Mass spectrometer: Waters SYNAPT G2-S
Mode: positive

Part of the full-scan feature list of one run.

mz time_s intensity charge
138.055 723 3.0e3 -
242.641 723 3.0e3 -
153.065 723 2.6e3 -
276.143 723 2.2e3 -
124.087 723 1.6e3 -
333.084 726 3.8e3 -
789.202 726 2.0e3 -
662.217 726 1.3e3 -
591.147 732 5.4e3 1
793.380 732 1.8e3 -
238.077 732 1.3e3 -
249.143 735 4.8e3 -
268.263 735 3.1e3 -
783.188 735 1.5e3 -
296.294 735 1.3e3 -
661.215 740 5.6e3 -
663.450 740 2.7e3 1
230.247 740 2.4e3 -
786.316 740 2.3e3 -
818.221 740 1.9e3 -
525.209 740 1.9e3 -
721.258 740 1.9e3 -
848.234 740 1.9e3 -
593.272 740 1.8e3 -
163.039 740 1.7e3 -
679.243 740 1.7e3 -
194.053 740 1.7e3 -
281.049 740 1.5e3 -
449.157 740 1.3e3 -
118.087 740 1.1e3 -
748.121 744 4.2e3 -
246.079 744 2.4e3 -
721.501 744 1.7e3 -
635.767 748 3.6e3 2
272.170 753 4.9e3 -
116.070 753 3.4e3 -
374.213 753 2.7e3 -
761.201 753 2.5e3 -
678.132 753 1.9e3 -
829.400 753 1.4e3 -
487.255 756 4.5e3 -
397.253 756 2.8e3 -
129.102 756 2.1e3 -
633.097 761 1.9e3 -
565.135 765 3.0e3 -
760.324 770 3.7e3 -
823.365 770 1.7e3 -
662.152 770 1.5e3 -
711.179 770 1.3e3 -
812.394 770 1.2e3 -
679.243 774 1.7e3 -
671.161 774 1.3e3 -
468.074 778 2.5e3 -
848.429 778 1.8e3 -
147.113 783 4.0e3 -
841.288 783 2.5e3 -
686.228 783 2.3e3 -
495.123 783 2.1e3 -
259.128 783 1.9e3 -
807.294 783 1.7e3 -
769.236 783 1.6e3 -
825.274 783 1.3e3 -
788.239 786 4.1e3 -
835.234 786 3.1e3 -
663.449 786 2.2e3 1
849.369 786 1.8e3 -
755.309 786 1.3e3 -
529.107 786 1.3e3 -
744.228 786 1.3e3 -
511.295 795 1.6e3 -
836.182 795 1.4e3 -
760.222 800 3.2e3 -
818.228 804 2.5e3 -
251.113 804 2.1e3 -
825.301 804 1.6e3 -
823.362 804 1.5e3 -
485.081 807 3.3e3 -
319.151 807 2.9e3 -
705.240 807 2.7e3 -
785.212 807 2.1e3 -
449.157 807 1.9e3 -
848.227 807 1.8e3 -
328.694 812 4.7e3 -
549.148 812 4.4e3 1
474.144 812 3.5e3 -
567.159 812 3.3e3 -
824.267 812 2.8e3 -
525.209 812 2.4e3 -
720.260 816 4.0e3 -
833.247 816 3.4e3 -
823.181 816 2.9e3 -
831.222 821 4.5e3 -
837.434 821 3.0e3 -
163.039 821 2.6e3 -
238.078 821 1.9e3 -
844.395 830 4.7e3 -
767.300 830 4.2e3 -
841.275 830 4.0e3 -
773.220 830 3.3e3 -
792.139 833 4.0e3 -
785.194 833 3.2e3 -
793.170 833 3.2e3 -
744.227 833 3.1e3 -
843.192 833 2.7e3 -
799.853 833 2.5e3 -
822.537 833 2.4e3 -
771.178 837 5.5e3 -
832.652 837 3.5e3 -
803.848 837 3.3e3 -
841.046 837 3.2e3 -
783.186 837 2.9e3 -
843.292 837 2.6e3 -
806.200 837 2.6e3 -
838.444 837 2.5e3 -
845.291 837 2.4e3 -
825.590 837 2.4e3 -
843.008 837 2.2e3 -
832.398 842 5.1e3 -
842.046 842 4.8e3 -
785.992 842 4.3e3 -
785.387 842 3.6e3 -
826.303 842 3.3e3 -
767.127 842 3.3e3 -
825.138 842 3.1e3 -
848.397 842 3.0e3 -
847.404 842 2.6e3 -
841.854 842 2.6e3 -
755.868 842 2.4e3 -
840.696 846 5.6e3 -
801.425 846 5.1e3 -
801.290 846 5.0e3 -
785.793 846 4.7e3 -
783.379 846 4.6e3 -
767.008 846 4.5e3 -
840.640 846 4.2e3 -
840.894 846 3.3e3 -
805.999 846 2.8e3 -
804.287 846 2.7e3 -
766.875 846 2.6e3 -
803.330 846 2.2e3 -
839.306 851 5.8e3 3
808.696 851 5.6e3 -
839.404 851 5.6e3 -
808.945 851 4.9e3 1
810.885 851 4.3e3 -
808.992 851 4.1e3 -
809.852 851 3.8e3 -
840.157 854 4.0e3 -
809.049 854 3.6e3 -
839.732 854 2.5e3 -
846.168 859 3.2e3 -
843.510 859 3.0e3 -
840.391 863 4.4e3 -
843.080 863 3.4e3 -
810.147 863 2.4e3 -
835.412 863 2.3e3 -
761.198 867 3.5e3 -
800.335 867 2.2e3 -
743.189 872 2.4e3 -
846.406 872 2.2e3 -
845.762 875 3.6e3 -
793.157 875 3.0e3 -
743.291 875 2.7e3 -
848.556 875 1.8e3 -
760.198 880 5.9e3 -
679.062 880 5.4e3 -
842.271 880 3.7e3 -
768.956 880 2.2e3 -
817.595 880 2.1e3 -
769.240 884 5.0e3 -
833.242 884 4.0e3 -
679.208 884 3.9e3 -
679.349 884 3.7e3 -
845.754 884 3.1e3 -
828.281 884 2.4e3 -
769.313 884 2.4e3 -
828.689 884 2.4e3 -
782.245 884 2.3e3 -
840.144 884 2.3e3 -
768.372 884 2.0e3 -
846.054 889 5.0e3 -
769.044 889 2.7e3 -
835.183 889 2.5e3 -
814.136 889 2.3e3 -
846.569 889 2.2e3 -
825.679 889 2.0e3 -
825.308 889 1.9e3 -
807.298 889 1.9e3 -
711.178 889 1.8e3 -
846.066 893 4.8e3 -
846.156 893 4.3e3 -
769.057 893 4.1e3 -
794.913 893 1.9e3 -
814.052 893 1.8e3 -
845.859 896 5.0e3 -
845.948 896 3.7e3 -
769.414 896 3.6e3 -
771.402 896 3.1e3 -
705.215 896 2.7e3 -
769.338 896 2.4e3 -
660.910 901 5.8e3 -
661.054 901 5.4e3 -
845.961 901 4.5e3 -
769.232 901 4.0e3 -
769.324 901 4.0e3 -
746.378 901 2.6e3 -
825.278 901 2.1e3 -
849.235 901 1.7e3 -
511.097 905 3.8e3 -
705.130 905 3.5e3 -
770.391 905 3.3e3 -
426.153 905 2.0e3 -
550.154 905 1.5e3 -
774.221 910 2.1e3 -
576.264 910 1.7e3 -
824.258 910 1.6e3 -
819.235 910 1.6e3 -
724.277 910 1.5e3 -
193.108 910 1.2e3 -
133.097 914 2.7e3 -
768.308 914 2.2e3 -
115.087 914 2.1e3 -
765.280 914 1.0e3 -
531.233 919 1.3e3 -
568.162 919 1.0e3 -
305.302 922 3.1e3 -
325.159 922 1.2e3 -
512.101 922 1.1e3 -
158.092 926 3.5e3 -
280.095 926 1.9e3 -
691.238 926 1.9e3 -
578.229 926 1.7e3 -
800.329 926 1.0e3 -
467.167 931 4.2e3 -
743.180 931 1.7e3 -
534.181 931 1.2e3 -
577.094 931 1.1e3 -
812.277 931 9.7e2 -
689.201 931 9.2e2 -
613.150 931 9.0e2 -
162.112 934 2.3e3 -
705.250 934 2.1e3 -
449.157 934 2.0e3 -
387.096 934 1.5e3 -
336.324 934 7.3e2 -
591.254 934 7.1e2 -
792.697 939 1.5e3 -
551.190 939 1.3e3 -
458.469 939 8.9e2 -
575.260 943 4.2e3 -
631.138 943 2.4e3 -
780.702 943 2.3e3 -
792.169 943 1.6e3 -
764.288 943 1.6e3 -
468.170 943 1.4e3 -
766.686 943 1.2e3 -
209.011 943 1.2e3 -
688.211 943 1.1e3 -
837.220 943 1.1e3 -
836.179 943 1.1e3 -
687.236 943 9.5e2 -
598.167 943 9.1e2 -
794.717 948 4.7e3 1
580.139 948 4.5e3 -
820.732 948 4.0e3 1
523.469 948 3.7e3 1
452.101 948 3.1e3 -
768.705 948 2.8e3 -
302.145 948 2.6e3 -
806.716 948 2.3e3 1
513.199 948 1.9e3 -
535.469 948 1.7e3 -
534.197 948 1.5e3 -
495.438 948 1.5e3 -
754.686 948 1.4e3 -
521.454 948 1.3e3 -
714.226 948 1.2e3 -
599.499 948 1.0e3 -
595.209 948 1.0e3 -
470.111 948 1.0e3 -
818.237 948 9.9e2 -
808.732 951 4.8e3 1
525.208 951 4.2e3 1
782.717 951 4.2e3 1
834.747 951 3.4e3 1
549.485 951 3.0e3 1
341.064 951 2.9e3 -
326.964 951 2.9e3 -
563.501 951 1.8e3 -
575.500 951 1.6e3 -
509.454 951 1.6e3 -
846.745 951 1.5e3 1
577.236 951 1.3e3 -
150.027 951 1.1e3 -
251.091 951 9.2e2 -
354.335 951 8.5e2 -
783.297 951 6.7e2 -
822.749 955 5.8e3 1
810.749 955 5.5e3 1
796.733 955 5.4e3 1
848.765 955 5.2e3 1
430.087 955 4.6e3 -
537.485 955 4.0e3 1
163.039 955 3.7e3 -
538.167 955 3.0e3 -
223.063 955 1.8e3 -
537.208 955 1.4e3 -
487.158 955 1.3e3 -
371.100 955 1.2e3 -
601.516 955 1.1e3 -
552.188 955 9.9e2 -
577.198 955 8.7e2 -
632.139 955 7.9e2 -
826.307 955 6.9e2 -
549.243 955 6.6e2 -
673.045 955 6.2e2 -
551.500 960 5.8e3 1
481.183 960 4.8e3 -
836.764 960 3.9e3 1
577.515 960 3.4e3 1
603.531 960 1.9e3 -
529.107 960 1.3e3 -
725.225 960 1.3e3 -
507.162 960 9.7e2 -
445.118 960 9.3e2 -
772.329 960 8.4e2 -
824.764 964 6.0e3 1
207.032 964 5.4e3 -
109.101 964 2.7e3 -
565.514 964 2.2e3 -
495.123 964 1.9e3 -
594.271 964 1.8e3 -
268.977 964 1.7e3 -
679.130 964 1.7e3 -
730.186 964 1.6e3 -
135.044 964 9.2e2 -
525.173 964 8.3e2 -
617.125 964 7.2e2 -
563.071 964 6.4e2 -
283.048 969 3.4e3 -
838.774 969 3.1e3 1
343.014 969 2.7e3 -
662.216 969 2.1e3 -
579.530 969 2.0e3 -
769.297 969 1.4e3 -
338.340 969 1.3e3 -
765.276 969 1.2e3 -
845.692 969 1.2e3 -
807.298 969 1.1e3 -
327.964 969 1.0e3 -
581.145 969 9.4e2 -
432.084 969 9.2e2 -
266.998 972 4.2e3 -
238.078 972 3.6e3 -
342.017 972 3.5e3 -
743.192 972 3.4e3 -
686.235 972 2.0e3 -
533.141 972 1.8e3 -
294.205 972 1.8e3 -
835.186 972 1.3e3 -
622.249 972 1.2e3 -
668.616 972 9.8e2 -
816.207 972 8.3e2 -
535.194 972 7.3e2 -
319.153 977 4.8e3 1
281.100 977 3.3e3 -
593.270 977 3.2e3 -
555.220 977 2.9e3 1
841.271 977 2.3e3 -
722.259 977 1.7e3 -
241.233 977 1.7e3 -
578.214 977 1.7e3 -
534.108 977 1.5e3 -
662.141 977 9.4e2 -
667.190 977 7.4e2 -
427.099 977 7.1e2 -
517.167 981 4.4e3 1
592.149 981 3.6e3 1
717.250 981 2.7e3 1
333.168 981 2.3e3 -
691.138 981 1.9e3 -
721.246 981 1.8e3 -
482.187 981 1.4e3 -
297.214 981 1.3e3 -
727.235 981 1.2e3 -
581.139 981 1.2e3 -
796.310 981 8.6e2 -
636.174 981 7.0e2 -
783.193 984 2.3e3 -
578.222 984 2.2e3 -
400.109 984 2.0e3 -
701.219 984 1.5e3 -
325.127 984 1.3e3 -
222.085 984 1.3e3 -
490.053 984 1.2e3 -
267.998 984 1.1e3 -
371.063 984 1.0e3 -
513.133 984 1.0e3 -
522.593 984 8.6e2 -
649.239 984 8.3e2 -
